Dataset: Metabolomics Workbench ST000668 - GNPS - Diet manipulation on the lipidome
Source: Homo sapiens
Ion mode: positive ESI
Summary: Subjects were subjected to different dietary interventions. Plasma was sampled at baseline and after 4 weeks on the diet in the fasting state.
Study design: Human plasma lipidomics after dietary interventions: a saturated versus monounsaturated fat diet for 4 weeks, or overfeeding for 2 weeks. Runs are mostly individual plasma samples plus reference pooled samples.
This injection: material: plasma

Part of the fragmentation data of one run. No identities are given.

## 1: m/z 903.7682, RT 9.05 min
571.4632 Th, 4
573.4827 Th, 4
575.4994 Th, 9
597.4832 Th, 7
599.4983 Th, 4
829.7064 Th, 8
853.7208 Th, 75
856.7316 Th, 7
878.6934 Th, 44
888.7584 Th, 27
891.6965 Th, 100

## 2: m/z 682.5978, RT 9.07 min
252.2673 Th, 6
264.2682 Th, 64
282.2782 Th, 9
369.3491 Th, 4
370.3520 Th, 6
371.3571 Th, 4
383.3121 Th, 3
409.3312 Th, 5
577.5204 Th, 4
614.6214 Th, 10
632.6323 Th, 100
647.4557 Th, 44
647.5646 Th, 5
650.4633 Th, 5
650.6417 Th, 18
682.5944 Th, 13

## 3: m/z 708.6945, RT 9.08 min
317.2086 Th, 6
369.3495 Th, 13
411.3448 Th, 5
435.3452 Th, 7
575.4999 Th, 4
632.6303 Th, 13
647.4583 Th, 6
685.5505 Th, 100
708.6934 Th, 13

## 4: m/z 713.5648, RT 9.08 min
317.2063 Th, 3
369.3512 Th, 21
409.3306 Th, 7
411.3459 Th, 10
435.3461 Th, 16
549.4847 Th, 7
575.5037 Th, 11
577.5200 Th, 5
632.6307 Th, 14
647.4573 Th, 6
685.5502 Th, 100
708.6168 Th, 83
708.6945 Th, 19
713.5648 Th, 27

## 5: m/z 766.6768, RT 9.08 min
88.1130 Th, 8
369.3517 Th, 18
409.3276 Th, 6
411.3438 Th, 7
435.3455 Th, 16
549.4846 Th, 9
575.4998 Th, 9
603.5250 Th, 3
632.6312 Th, 12
645.5521 Th, 5
647.4520 Th, 6
682.5974 Th, 4
685.5475 Th, 100
708.6167 Th, 69
708.6931 Th, 18
713.5623 Th, 41
766.6702 Th, 38

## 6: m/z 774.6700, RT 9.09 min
88.1121 Th, 6
184.0722 Th, 16
369.3490 Th, 15
409.3280 Th, 6
411.3450 Th, 8
435.3448 Th, 14
521.4462 Th, 3
549.4813 Th, 10
575.5036 Th, 15
577.5159 Th, 7
603.5234 Th, 5
632.6251 Th, 13
647.4496 Th, 4
647.5593 Th, 3
650.6335 Th, 5
682.6021 Th, 4
685.5470 Th, 100
708.6181 Th, 68
708.6931 Th, 16
713.5656 Th, 52
766.5826 Th, 30
766.6658 Th, 58
766.7756 Th, 4

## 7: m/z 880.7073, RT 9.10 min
184.0725 Th, 15
523.4684 Th, 4
549.4876 Th, 2
561.4496 Th, 2
563.4664 Th, 4
565.4810 Th, 2
573.4844 Th, 3
575.5033 Th, 3
587.4650 Th, 4
589.4842 Th, 3
621.4830 Th, 1
685.5515 Th, 4
708.6154 Th, 3
713.5659 Th, 3
766.6666 Th, 3
774.6579 Th, 2
786.5967 Th, 41
825.6965 Th, 7
832.2390 Th, 8
832.5759 Th, 2
832.6894 Th, 1
843.7026 Th, 4
860.7283 Th, 26
880.7122 Th, 100

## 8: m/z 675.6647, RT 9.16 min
360.3510 Th, 26
640.6265 Th, 100
675.6596 Th, 14

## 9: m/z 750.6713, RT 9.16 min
360.3497 Th, 29
640.6258 Th, 100
675.6550 Th, 15
750.6669 Th, 7

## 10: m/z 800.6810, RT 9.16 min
360.3498 Th, 22
640.6248 Th, 100
675.6597 Th, 12
709.3741 Th, 3
750.5493 Th, 8
750.6649 Th, 12
800.6746 Th, 7

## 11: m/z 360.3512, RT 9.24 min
55.0559 Th, 1
57.0732 Th, 17
71.0865 Th, 2
85.1053 Th, 2
163.0732 Th, 12
360.3510 Th, 100

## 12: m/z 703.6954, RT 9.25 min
184.0727 Th, 3
319.2238 Th, 4
369.3499 Th, 20
671.5743 Th, 5
680.6172 Th, 76
687.5634 Th, 44
688.5694 Th, 58
703.6934 Th, 100

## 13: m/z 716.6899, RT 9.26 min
59.0628 Th, 66
369.3563 Th, 6
411.3455 Th, 31
437.3598 Th, 62
439.3751 Th, 6
523.4708 Th, 4
549.4836 Th, 9
577.5151 Th, 71
680.6196 Th, 6
687.5618 Th, 4
688.5659 Th, 4
703.6932 Th, 10
710.6254 Th, 100
716.6910 Th, 67

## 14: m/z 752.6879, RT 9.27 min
59.0625 Th, 6
88.1130 Th, 21
411.3451 Th, 13
437.3602 Th, 35
439.3767 Th, 4
521.4440 Th, 3
549.4861 Th, 4
577.5173 Th, 44
680.6156 Th, 4
688.5620 Th, 4
703.6941 Th, 12
710.6259 Th, 71
715.5806 Th, 84
716.4241 Th, 4
716.5845 Th, 63
716.6888 Th, 68
723.6360 Th, 100

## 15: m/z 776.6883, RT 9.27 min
88.1129 Th, 5
184.0723 Th, 35
437.3581 Th, 3
577.5171 Th, 8
710.6305 Th, 10
715.5840 Th, 9
716.5823 Th, 6
716.6861 Th, 9
723.6364 Th, 14
752.6812 Th, 12
758.5654 Th, 100

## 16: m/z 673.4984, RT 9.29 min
360.3508 Th, 11
369.3500 Th, 5
370.3544 Th, 5
638.6112 Th, 5
640.6260 Th, 62
641.6295 Th, 100

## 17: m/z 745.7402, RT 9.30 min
88.1127 Th, 22
369.3500 Th, 4
437.3652 Th, 9
439.3772 Th, 22
463.3762 Th, 37
465.3913 Th, 7
491.4032 Th, 6
547.4701 Th, 5
549.4886 Th, 12
575.4999 Th, 33
603.5289 Th, 4
642.6273 Th, 6
734.6281 Th, 7
736.6393 Th, 100
741.5979 Th, 74
745.7389 Th, 17

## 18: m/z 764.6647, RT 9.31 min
184.0733 Th, 3
369.3539 Th, 4
437.3597 Th, 5
439.3775 Th, 19
463.3777 Th, 30
465.3912 Th, 10
491.4048 Th, 5
492.4113 Th, 4
493.4204 Th, 3
519.4442 Th, 3
547.4745 Th, 7
549.4888 Th, 16
575.5029 Th, 40
603.5311 Th, 5
642.6313 Th, 6
671.5659 Th, 4
702.5981 Th, 6
734.5729 Th, 4
734.6567 Th, 3
736.6432 Th, 100
741.6000 Th, 79
745.5734 Th, 7
745.7403 Th, 21
764.6722 Th, 66

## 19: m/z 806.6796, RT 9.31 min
88.1134 Th, 6
184.0739 Th, 8
437.3637 Th, 8
439.3787 Th, 13
463.3759 Th, 21
465.3925 Th, 8
466.3958 Th, 4
491.4067 Th, 5
492.4176 Th, 5
493.4170 Th, 5
521.4542 Th, 6
547.4719 Th, 13
549.4859 Th, 30
575.5023 Th, 100
577.5151 Th, 15
603.5317 Th, 15
642.6301 Th, 6
682.6268 Th, 9
702.6061 Th, 8
734.6335 Th, 6
736.6411 Th, 69
741.5970 Th, 56
745.7380 Th, 13
764.5603 Th, 9
764.6029 Th, 7
764.6722 Th, 86
789.6566 Th, 6
806.6855 Th, 82

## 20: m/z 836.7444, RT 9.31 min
184.0724 Th, 7
439.3781 Th, 6
463.3765 Th, 10
491.4102 Th, 4
521.4561 Th, 8
523.4709 Th, 8
537.4507 Th, 16
547.4698 Th, 14
549.4854 Th, 52
551.4994 Th, 6
563.4653 Th, 47
565.4806 Th, 16
575.5015 Th, 100
577.5182 Th, 22
591.4935 Th, 15
603.5353 Th, 10
682.6217 Th, 4
702.6017 Th, 8
736.6404 Th, 42
741.6013 Th, 30
745.7415 Th, 10
764.5616 Th, 4
764.6049 Th, 5
764.6721 Th, 44
789.6520 Th, 3
806.5626 Th, 21
806.6845 Th, 73
819.6928 Th, 6

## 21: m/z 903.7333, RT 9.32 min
537.4509 Th, 3
549.4858 Th, 24
551.5047 Th, 5
563.4632 Th, 29
565.4808 Th, 25
575.5013 Th, 33
577.5154 Th, 8
589.4797 Th, 44
591.4943 Th, 20
617.5178 Th, 4
736.6420 Th, 4
741.5903 Th, 4
764.6718 Th, 6
806.6845 Th, 9
827.7114 Th, 6
836.6094 Th, 4
836.7274 Th, 27
845.7209 Th, 12
862.7454 Th, 100
868.7402 Th, 5

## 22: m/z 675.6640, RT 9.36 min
360.3511 Th, 56
640.6246 Th, 100
642.2784 Th, 8
658.6372 Th, 5
675.6631 Th, 21

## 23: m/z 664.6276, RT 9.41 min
295.2260 Th, 4
367.3350 Th, 9
369.3506 Th, 93
370.3531 Th, 9
640.6259 Th, 100
647.5717 Th, 13

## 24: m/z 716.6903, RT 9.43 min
59.0629 Th, 4
319.2252 Th, 5
369.3489 Th, 4
680.6166 Th, 50
687.5640 Th, 100
703.5576 Th, 15
703.6923 Th, 15
716.6853 Th, 7

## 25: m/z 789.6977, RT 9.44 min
184.0726 Th, 13
463.3774 Th, 3
465.3929 Th, 10
467.4071 Th, 6
489.3925 Th, 15
490.3943 Th, 3
491.4056 Th, 6
492.4122 Th, 4
493.4217 Th, 5
494.4265 Th, 9
516.4158 Th, 3
517.4222 Th, 4
518.4228 Th, 4
547.4705 Th, 4
549.4843 Th, 3
573.4864 Th, 6
574.4890 Th, 3
575.5027 Th, 23
600.5056 Th, 4
680.6187 Th, 8
687.5605 Th, 8
750.6646 Th, 27
762.5871 Th, 10
762.6561 Th, 68
767.6127 Th, 100
767.7021 Th, 3
772.6464 Th, 5

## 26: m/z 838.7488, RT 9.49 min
184.0726 Th, 5
493.4244 Th, 6
517.4232 Th, 7
519.4397 Th, 6
523.4692 Th, 19
551.5016 Th, 49
565.4808 Th, 100
593.5112 Th, 9
597.4860 Th, 4
599.5021 Th, 4
773.5378 Th, 3
779.6079 Th, 5
782.5652 Th, 56
782.6971 Th, 27
821.6659 Th, 5
821.7158 Th, 4

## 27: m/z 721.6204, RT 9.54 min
59.0625 Th, 9
439.3748 Th, 52
467.4088 Th, 13
495.4374 Th, 5
523.4669 Th, 11
551.4977 Th, 29
663.5681 Th, 4
712.6406 Th, 60
717.5961 Th, 100
721.6212 Th, 32

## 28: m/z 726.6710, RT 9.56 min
88.1124 Th, 5
271.2255 Th, 6
369.3498 Th, 100
453.3906 Th, 6
467.4036 Th, 3
481.4244 Th, 5
523.4677 Th, 3
639.5653 Th, 5
656.5906 Th, 16
726.6653 Th, 36

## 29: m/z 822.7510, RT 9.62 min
102.1282 Th, 6
184.0718 Th, 30
758.5652 Th, 45
779.6792 Th, 14
786.5970 Th, 93
810.5966 Th, 55
810.6675 Th, 5
810.7168 Th, 7
812.6089 Th, 100
822.7413 Th, 13

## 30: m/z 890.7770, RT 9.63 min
549.4847 Th, 1
551.5009 Th, 2
565.4819 Th, 5
569.4515 Th, 4
571.4685 Th, 3
573.4827 Th, 2
575.5002 Th, 10
577.5171 Th, 19
589.4794 Th, 1
591.4963 Th, 29
593.5095 Th, 3
597.4839 Th, 2
599.5012 Th, 1
603.5318 Th, 7
617.5104 Th, 20
625.5144 Th, 3
786.5951 Th, 2
810.5975 Th, 1
812.6119 Th, 2
822.6585 Th, 1
834.6005 Th, 1
834.7147 Th, 6
834.7506 Th, 4
855.7357 Th, 1
864.7584 Th, 23
873.7472 Th, 8
884.7345 Th, 16
890.7702 Th, 100

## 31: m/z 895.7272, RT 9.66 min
519.4376 Th, 3
521.4517 Th, 3
545.4547 Th, 1
547.4709 Th, 1
569.4535 Th, 1
575.4980 Th, 1
577.5159 Th, 3
578.5192 Th, 5
595.4694 Th, 1
603.5305 Th, 1
604.5359 Th, 3
761.5828 Th, 2
805.6927 Th, 2
823.6751 Th, 3
840.7026 Th, 37
848.6646 Th, 10
848.7487 Th, 7
860.7746 Th, 1
878.7824 Th, 2
895.7275 Th, 100

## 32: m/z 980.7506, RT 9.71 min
291.2304 Th, 8
655.4893 Th, 9
795.6431 Th, 8
831.7103 Th, 5
844.7258 Th, 17
921.6913 Th, 100
963.7236 Th, 74
980.7500 Th, 25

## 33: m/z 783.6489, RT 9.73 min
184.0726 Th, 10
369.3499 Th, 17
453.3914 Th, 14
467.4044 Th, 3
479.4059 Th, 30
481.4269 Th, 6
493.4228 Th, 4
495.4390 Th, 3
507.4398 Th, 6
535.4717 Th, 4
549.4861 Th, 4
551.5003 Th, 5
563.4991 Th, 5
577.5196 Th, 20
752.6732 Th, 87
757.6251 Th, 71
783.6398 Th, 100

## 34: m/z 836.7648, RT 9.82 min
88.1136 Th, 25
184.0730 Th, 3
523.4722 Th, 2
549.4857 Th, 8
551.5013 Th, 13
563.4656 Th, 1
577.5179 Th, 49
579.5273 Th, 2
771.6451 Th, 37
787.6077 Th, 19
810.6003 Th, 16
810.7443 Th, 23
819.7025 Th, 2
836.7621 Th, 100

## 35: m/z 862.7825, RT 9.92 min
88.1135 Th, 15
313.2726 Th, 1
519.4388 Th, 5
521.4545 Th, 14
545.4543 Th, 6
547.4700 Th, 13
549.4846 Th, 3
551.5007 Th, 6
563.4641 Th, 1
573.4849 Th, 9
575.5004 Th, 17
577.5166 Th, 16
589.4791 Th, 1
601.5155 Th, 3
603.5319 Th, 9
605.5458 Th, 1
761.5803 Th, 1
801.6890 Th, 1
818.7195 Th, 6
845.7154 Th, 3
859.9992 Th, 1
862.7733 Th, 100

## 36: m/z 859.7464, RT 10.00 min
59.0629 Th, 10
535.4699 Th, 6
559.4681 Th, 4
561.4845 Th, 5
563.5001 Th, 3
575.5007 Th, 3
583.4700 Th, 2
597.4858 Th, 4
599.4996 Th, 4
758.5620 Th, 3
838.7948 Th, 2
839.7093 Th, 6
856.7319 Th, 76
859.7451 Th, 100

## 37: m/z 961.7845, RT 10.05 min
59.0625 Th, 5
599.5040 Th, 4
623.4998 Th, 13
625.5154 Th, 4
914.8068 Th, 7
927.7385 Th, 5
944.7641 Th, 88
949.7194 Th, 100
949.7943 Th, 34
961.7937 Th, 47

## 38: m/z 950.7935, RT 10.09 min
88.1121 Th, 3
875.6575 Th, 18
920.7620 Th, 11
925.7176 Th, 100
925.7923 Th, 12
928.7303 Th, 23
928.8229 Th, 32
935.6703 Th, 5
935.7738 Th, 42
935.8581 Th, 3
950.7961 Th, 25

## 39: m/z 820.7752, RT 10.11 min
495.4395 Th, 3
521.4532 Th, 85
523.4694 Th, 41
547.4692 Th, 65
549.4843 Th, 100
575.5004 Th, 58
577.5167 Th, 32
603.5333 Th, 8
803.7090 Th, 8
818.1062 Th, 3

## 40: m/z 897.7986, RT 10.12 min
574.4889 Th, 4
575.5026 Th, 12
576.5055 Th, 20
597.4855 Th, 10
598.4899 Th, 21
599.5024 Th, 21
600.5056 Th, 46
601.5173 Th, 12
602.5204 Th, 26
623.5017 Th, 6
624.5057 Th, 15
626.5204 Th, 6
832.7327 Th, 5
862.7344 Th, 4
875.7062 Th, 100
880.7454 Th, 49

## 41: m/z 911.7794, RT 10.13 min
59.0630 Th, 5
600.5023 Th, 4
880.7405 Th, 4
897.7697 Th, 18
901.7221 Th, 100
911.7767 Th, 39

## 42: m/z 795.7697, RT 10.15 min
495.4396 Th, 11
496.4437 Th, 20
521.4550 Th, 49
522.4586 Th, 100
523.4697 Th, 23
524.4737 Th, 47
549.4863 Th, 25
550.4897 Th, 60
551.5010 Th, 7
552.5056 Th, 16
577.5178 Th, 7
578.5214 Th, 20

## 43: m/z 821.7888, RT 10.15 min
263.2360 Th, 3
521.4537 Th, 40
522.4567 Th, 58
523.4683 Th, 48
524.4712 Th, 67
547.4679 Th, 69
548.4711 Th, 100
549.4833 Th, 50
550.4863 Th, 75
575.4996 Th, 49
576.5021 Th, 79
577.5151 Th, 16
578.5182 Th, 35
604.5356 Th, 7
799.6720 Th, 9
804.7111 Th, 11
819.1095 Th, 6

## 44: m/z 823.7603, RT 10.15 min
521.4518 Th, 18
522.4569 Th, 35
523.4663 Th, 39
524.4714 Th, 64
525.4768 Th, 20
526.4785 Th, 13
547.4689 Th, 43
548.4728 Th, 100
549.4799 Th, 65
550.4851 Th, 88
551.4922 Th, 20
552.4946 Th, 17
575.4993 Th, 27
576.5040 Th, 70
577.5090 Th, 30
578.5145 Th, 41
579.5203 Th, 6
580.5268 Th, 5
604.5330 Th, 4
806.7134 Th, 3
821.7360 Th, 6

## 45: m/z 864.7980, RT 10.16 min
88.1133 Th, 29
559.4706 Th, 3
561.4871 Th, 8
563.5001 Th, 9
573.4864 Th, 5
577.5162 Th, 8
585.4835 Th, 5
587.5006 Th, 3
599.4985 Th, 5
601.5144 Th, 4
825.6920 Th, 31
841.7267 Th, 4
858.7489 Th, 60
861.7625 Th, 100
864.7924 Th, 74

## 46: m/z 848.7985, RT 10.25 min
547.4680 Th, 6
548.4724 Th, 12
549.4824 Th, 39
550.4886 Th, 34
551.4938 Th, 47
552.5035 Th, 17
553.5068 Th, 17
573.4847 Th, 20
574.4886 Th, 56
575.4944 Th, 100
576.5037 Th, 31
577.5085 Th, 46
579.5211 Th, 3
601.5155 Th, 3
602.5187 Th, 8
603.5235 Th, 13
813.7188 Th, 5
831.7300 Th, 19
846.0361 Th, 4

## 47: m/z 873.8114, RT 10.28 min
261.2202 Th, 8
262.2233 Th, 3
263.2354 Th, 4
313.2722 Th, 5
339.2874 Th, 4
549.4839 Th, 6
550.4876 Th, 9
552.5023 Th, 4
573.4836 Th, 38
574.4871 Th, 55
575.4981 Th, 75
576.5009 Th, 86
577.5142 Th, 46
578.5173 Th, 62
599.4985 Th, 71
600.5016 Th, 100
601.5155 Th, 14
602.5171 Th, 25
838.7306 Th, 14
856.7396 Th, 78
870.9687 Th, 6

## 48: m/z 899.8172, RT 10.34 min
287.2361 Th, 4
313.2725 Th, 4
339.2885 Th, 4
549.4851 Th, 6
550.4882 Th, 9
552.4984 Th, 3
575.5004 Th, 20
576.5040 Th, 33
577.5156 Th, 27
578.5193 Th, 47
597.4841 Th, 3
598.4875 Th, 7
599.5005 Th, 37
600.5039 Th, 77
601.5158 Th, 40
602.5188 Th, 82
603.5316 Th, 15
604.5344 Th, 30
625.5161 Th, 27
626.5198 Th, 67
627.5306 Th, 4
628.5343 Th, 9
834.7486 Th, 5
864.7459 Th, 11
882.7571 Th, 100
896.8940 Th, 7

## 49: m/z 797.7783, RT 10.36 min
523.4703 Th, 74
524.4737 Th, 100
551.5015 Th, 32
552.5050 Th, 50

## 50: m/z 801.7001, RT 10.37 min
184.0727 Th, 4
523.4689 Th, 56
524.4737 Th, 100
551.5013 Th, 23
552.5040 Th, 57
797.7376 Th, 91
801.6897 Th, 62

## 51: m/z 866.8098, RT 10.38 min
88.1129 Th, 8
561.4853 Th, 16
563.5010 Th, 25
565.5173 Th, 5
573.4869 Th, 6
575.4996 Th, 21
577.5139 Th, 3
587.5009 Th, 23
589.5159 Th, 6
601.5151 Th, 11
603.5323 Th, 4
843.7415 Th, 4
860.7672 Th, 100
866.8091 Th, 27
